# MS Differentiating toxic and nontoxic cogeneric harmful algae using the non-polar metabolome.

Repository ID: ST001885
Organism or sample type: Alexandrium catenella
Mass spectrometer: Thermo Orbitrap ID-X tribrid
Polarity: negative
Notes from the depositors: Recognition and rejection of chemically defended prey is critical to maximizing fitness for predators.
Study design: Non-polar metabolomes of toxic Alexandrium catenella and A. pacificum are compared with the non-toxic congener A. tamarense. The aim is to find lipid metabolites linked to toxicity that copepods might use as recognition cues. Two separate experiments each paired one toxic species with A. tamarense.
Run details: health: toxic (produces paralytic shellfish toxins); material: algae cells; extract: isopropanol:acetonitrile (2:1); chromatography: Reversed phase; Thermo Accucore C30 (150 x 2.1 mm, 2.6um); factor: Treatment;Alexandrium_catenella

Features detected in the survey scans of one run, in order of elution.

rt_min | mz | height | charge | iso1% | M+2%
6.50 | 705.677 | 9.5e4 | - | - | -
6.50 | 180.973 | 9.3e4 | - | - | -
6.51 | 1062.065 | 3.9e5 | 1 | 77 | -
6.51 | 983.540 | 3.4e5 | 1 | 67 | 25
6.51 | 809.575 | 2.3e5 | 1 | 61 | -
6.51 | 1359.933 | 2.3e5 | 1 | 65 | -
6.51 | 1149.729 | 2.2e5 | 1 | 68 | -
6.51 | 775.646 | 1.9e5 | - | - | -
6.51 | 825.641 | 1.8e5 | 1 | 47 | -
6.51 | 723.578 | 1.4e5 | 1 | 43 | -
6.51 | 875.677 | 1.4e5 | 1 | 52 | -
6.51 | 1314.052 | 1.2e5 | 1 | 86 | -
6.51 | 745.599 | 1.1e5 | - | - | -
6.51 | 1175.074 | 9.7e4 | - | - | -
6.51 | 581.526 | 9.4e4 | - | - | -
6.51 | 711.027 | 9.2e4 | - | - | -
6.51 | 365.004 | 8.4e4 | - | - | -
6.51 | 613.029 | 8.2e4 | - | - | -
6.52 | 665.536 | 3.9e5 | 1 | 56 | -
6.52 | 955.545 | 2.2e5 | 1 | 52 | -
6.52 | 969.704 | 2.2e5 | 1 | 60 | -
6.52 | 789.615 | 2.1e5 | - | - | -
6.52 | 1288.053 | 2.1e5 | 1 | 64 | -
6.52 | 1084.729 | 2.1e5 | 1 | 97 | 44
6.52 | 937.699 | 1.4e5 | 1 | 36 | -
6.52 | 843.621 | 1.1e5 | - | - | -
6.52 | 213.015 | 1.1e5 | - | - | -
6.52 | 1205.428 | 1.1e5 | - | - | -
6.52 | 453.432 | 1.0e5 | - | - | -
6.52 | 523.474 | 9.0e4 | - | - | -
6.53 | 623.573 | 4.8e5 | 1 | 47 | -
6.53 | 985.699 | 2.7e5 | 1 | 55 | 22
6.53 | 791.584 | 2.5e5 | 1 | 50 | -
6.53 | 715.573 | 2.2e5 | 1 | 50 | -
6.53 | 963.715 | 1.9e5 | 1 | 68 | -
6.53 | 959.684 | 1.2e5 | - | - | -
6.53 | 1089.482 | 1.2e5 | - | - | -
6.53 | 1092.482 | 1.1e5 | - | - | -
6.53 | 609.557 | 1.0e5 | - | - | -
6.53 | 1006.713 | 9.1e4 | 1 | 66 | -
